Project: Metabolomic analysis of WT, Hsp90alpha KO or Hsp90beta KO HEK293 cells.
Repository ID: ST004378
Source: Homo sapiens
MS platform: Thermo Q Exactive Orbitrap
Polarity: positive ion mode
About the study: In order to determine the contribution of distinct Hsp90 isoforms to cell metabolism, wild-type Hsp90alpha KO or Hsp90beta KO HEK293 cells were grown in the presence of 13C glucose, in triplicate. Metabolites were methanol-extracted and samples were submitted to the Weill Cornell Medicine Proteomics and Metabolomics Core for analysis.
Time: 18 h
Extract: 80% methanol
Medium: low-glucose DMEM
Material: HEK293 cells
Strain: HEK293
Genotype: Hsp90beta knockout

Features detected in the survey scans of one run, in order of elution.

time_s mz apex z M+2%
637 301.187 9.4e4 - -
637 210.088 9.1e4 - -
637 241.049 7.8e4 - -
637 238.092 7.5e4 - -
637 198.089 7.5e4 - -
637 272.143 7.5e4 - -
637 170.092 7.4e4 - -
637 678.114 7.0e4 - -
637 266.123 6.2e4 - -
637 74.346 5.8e4 - -
637 151.086 5.5e4 - -
637 126.074 5.4e4 - -
637 360.139 4.7e4 - -
637 112.050 4.4e4 - -
638 674.149 2.4e5 1 -
638 110.071 2.4e5 - -
638 73.788 2.2e5 - -
638 672.142 1.9e5 1 -
638 163.071 1.1e5 - -
638 879.170 1.1e5 1 -
638 73.901 1.0e5 - -
638 683.089 9.0e4 - -
638 137.071 7.3e4 - -
638 749.104 6.9e4 - -
638 143.081 6.4e4 - -
638 126.066 6.4e4 - -
638 260.114 6.0e4 - -
638 117.102 5.6e4 - -
638 782.632 5.4e4 - -
638 792.137 4.4e4 - -
638 232.118 4.0e4 - -
639 194.084 1.4e5 - -
639 198.052 1.3e5 - -
639 147.112 1.3e5 - -
639 218.150 9.1e4 - -
639 227.102 8.3e4 - -
639 172.071 7.6e4 - -
639 686.598 6.7e4 - -
639 100.112 5.0e4 - -
639 144.138 4.4e4 - -
639 211.984 3.8e4 - -
639 76.232 2.7e4 - -
640 345.126 2.0e5 - -
640 260.055 1.0e5 - -
640 677.613 9.9e4 - -
640 106.044 9.5e4 - -
640 290.099 8.9e4 - -
640 144.065 8.9e4 - -
640 91.049 7.0e4 - -
640 195.003 6.9e4 - -
640 94.052 5.1e4 - -
640 125.107 4.7e4 - -
640 244.078 4.7e4 - -
640 359.155 4.5e4 - -
640 124.076 4.3e4 - -
640 901.152 4.3e4 - -
640 200.023 4.2e4 - -
640 156.102 3.8e4 - -
640 106.043 3.6e4 - -
642 284.079 1.0e5 - -
642 329.005 9.9e4 - -
642 202.071 9.2e4 - -
642 791.131 8.9e4 - -
642 248.160 7.1e4 - -
642 431.118 6.7e4 - -
642 156.070 5.8e4 - -
642 135.055 5.4e4 - -
642 220.118 5.2e4 - -
642 187.445 3.5e4 - -
643 164.092 1.6e5 - -
643 329.041 1.2e5 - -
643 245.113 1.1e5 - -
643 708.079 1.0e5 - -
643 211.092 7.1e4 - -
643 141.066 7.0e4 - -
643 234.097 6.8e4 - -
643 168.065 5.9e4 - -
643 168.123 5.3e4 - -
643 172.152 4.7e4 - -
643 153.066 4.7e4 - -
643 142.050 3.4e4 - -
644 350.101 1.4e5 - -
644 138.055 9.7e4 - -
644 354.081 8.1e4 - -
644 133.097 6.8e4 - -
644 260.027 6.4e4 - -
644 146.081 5.6e4 - -
644 271.021 5.4e4 - -
644 249.039 5.1e4 - -
644 306.075 5.1e4 - -
644 185.092 5.0e4 - -
644 243.043 4.4e4 - -
644 225.072 4.4e4 - -
644 176.092 4.4e4 - -
644 445.153 4.3e4 - -
644 139.087 4.2e4 - -
644 247.166 4.1e4 - -
644 392.287 4.0e4 - -
644 455.198 3.3e4 - -
645 105.042 2.5e5 - -
645 342.073 2.0e5 1 -
645 290.065 2.0e5 1 -
645 337.131 1.7e5 - -
645 451.239 1.7e5 - -
645 389.177 1.6e5 - -
645 473.119 1.6e5 - -
645 148.060 1.4e5 - -
645 300.081 1.1e5 - -
645 128.032 1.0e5 - -
645 130.123 7.0e4 - -
645 359.192 6.5e4 - -
645 286.159 6.1e4 - -
645 200.103 5.8e4 - -
645 109.084 5.4e4 - -
645 372.083 5.3e4 - -
645 361.100 5.2e4 - -
645 130.097 4.7e4 - -
645 118.123 4.7e4 - -
645 158.037 4.3e4 - -
645 173.128 3.6e4 - -
645 137.046 3.6e4 - -
645 259.190 3.3e4 - -
645 142.086 3.1e4 - -
647 258.128 3.1e5 - -
647 278.100 2.7e5 - -
647 204.086 2.1e5 - -
647 252.107 1.9e5 - -
647 234.077 1.7e5 - -
647 347.085 1.7e5 - -
647 307.059 1.6e5 - -
647 103.086 1.4e5 - -
647 365.105 1.4e5 - -
647 330.073 1.2e5 - -
647 338.104 1.1e5 - -
647 240.117 1.1e5 - -
647 202.180 1.1e5 - -
647 177.100 1.0e5 - -
647 113.071 9.4e4 - -
647 274.088 9.3e4 - -
647 214.059 7.9e4 - -
647 327.007 7.6e4 - -
647 253.079 7.5e4 - -
647 162.076 7.0e4 - -
647 107.070 6.9e4 - -
647 294.061 6.2e4 - -
647 402.154 5.9e4 - -
647 97.040 5.4e4 - -
647 188.040 4.9e4 - -
647 140.082 4.7e4 - -
647 123.100 4.6e4 - -
648 220.082 1.8e5 - -
648 370.052 1.8e5 - -
648 404.161 1.7e5 - -
648 272.079 1.2e5 - -
648 226.101 8.6e4 - -
648 361.172 8.2e4 - -
648 124.039 7.6e4 - -
648 99.055 6.9e4 - -
649 331.069 2.2e5 - -
649 399.129 1.9e5 - -
649 514.177 1.3e5 - -
649 352.083 1.2e5 - -
649 244.112 1.1e5 - -
649 353.052 1.0e5 - -
649 327.062 6.2e4 - -
650 222.029 2.5e5 - -
650 359.168 1.7e5 - -
650 311.084 1.3e5 - -
650 492.194 1.1e5 - -
651 286.590 2.6e5 - -
651 553.118 2.5e5 - -
652 386.112 3.1e5 - -
652 469.658 2.6e5 - -
652 477.645 1.9e5 - -
654 351.080 2.5e5 - -
654 562.184 2.2e5 - -
654 100.375 1.8e5 - -
654 389.345 1.7e5 - -
654 184.117 1.3e5 - -
655 145.639 2.7e5 - -
655 714.201 2.5e5 - -
655 100.372 2.5e5 - -
655 184.104 2.5e5 - -
655 130.747 2.2e5 - -
655 652.728 2.2e5 - -
655 230.000 1.6e5 - -
656 184.019 2.6e5 - -
656 184.036 2.5e5 - -
656 537.155 1.9e5 - -
656 128.070 1.9e5 - -
656 186.073 1.5e5 - -
656 140.011 1.1e5 - -
656 121.740 9.1e4 - -
656 79.507 8.8e4 - -
657 242.126 2.7e5 - -
657 733.771 2.3e5 2 -
657 84.212 1.5e5 - -
657 238.523 1.1e5 - -
658 367.177 2.8e5 - -
658 265.715 2.6e5 - -
